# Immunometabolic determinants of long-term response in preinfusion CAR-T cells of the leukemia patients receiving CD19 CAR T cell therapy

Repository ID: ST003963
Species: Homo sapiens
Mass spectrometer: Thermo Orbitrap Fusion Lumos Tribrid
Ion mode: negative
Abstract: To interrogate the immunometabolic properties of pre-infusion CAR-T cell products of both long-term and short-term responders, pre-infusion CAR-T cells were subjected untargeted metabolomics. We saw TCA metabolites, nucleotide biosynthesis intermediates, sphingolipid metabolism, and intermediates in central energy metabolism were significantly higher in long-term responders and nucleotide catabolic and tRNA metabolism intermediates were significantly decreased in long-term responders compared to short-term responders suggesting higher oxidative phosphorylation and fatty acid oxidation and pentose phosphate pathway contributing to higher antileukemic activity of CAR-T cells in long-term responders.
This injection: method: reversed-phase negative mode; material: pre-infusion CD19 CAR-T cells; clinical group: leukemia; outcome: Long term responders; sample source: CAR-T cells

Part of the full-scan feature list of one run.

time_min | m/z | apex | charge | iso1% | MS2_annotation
8.87 | 112.986 | 1.7e6 | - | - |
8.89 | 202.058 | 9.3e5 | - | - |
8.90 | 311.169 | 1.3e6 | - | - | C17H27O3S-
8.93 | 100.934 | 4.9e5 | - | - |
8.94 | 202.055 | 3.9e5 | - | - |
8.96 | 112.986 | 1.8e6 | - | - |
8.96 | 202.100 | 5.9e5 | - | - |
8.97 | 202.090 | 2.8e6 | - | - |
8.97 | 202.473 | 4.6e5 | - | - |
8.98 | 202.058 | 1.2e6 | - | - |
8.98 | 201.685 | 4.7e5 | - | - |
9.02 | 202.061 | 1.1e6 | - | - |
9.14 | 202.090 | 2.1e6 | - | - |
9.17 | 116.929 | 4.3e6 | - | - |
9.22 | 250.145 | 2.2e6 | 1 | 14 |
9.27 | 115.921 | 1.1e6 | - | - |
9.27 | 201.683 | 4.1e5 | - | - |
9.37 | 100.934 | 9.3e5 | - | - |
9.40 | 202.090 | 1.5e6 | - | - |
9.44 | 100.934 | 1.1e6 | - | - |
9.47 | 144.924 | 1.4e6 | - | - |
9.48 | 116.929 | 4.5e6 | - | - |
9.48 | 115.921 | 1.7e6 | - | - |
9.48 | 100.934 | 1.1e6 | - | - |
9.56 | 115.921 | 1.8e6 | - | - |
9.56 | 144.924 | 1.7e6 | - | - |
9.62 | 248.974 | 4.2e5 | - | - |
9.63 | 116.929 | 5.3e6 | - | - |
9.63 | 144.924 | 2.0e6 | - | - |
9.63 | 202.058 | 9.1e5 | - | - |
9.66 | 201.682 | 3.7e5 | - | - |
9.67 | 100.934 | 1.6e6 | - | - |
9.75 | 202.090 | 1.3e6 | - | - |
9.78 | 132.924 | 1.2e6 | - | - |
9.83 | 202.061 | 1.2e6 | - | - |
9.83 | 201.683 | 5.0e5 | - | - |
9.84 | 202.058 | 7.5e5 | - | - |
9.86 | 132.924 | 1.2e6 | - | - |
9.90 | 144.924 | 2.5e6 | - | - |
9.95 | 202.090 | 1.0e6 | - | - |
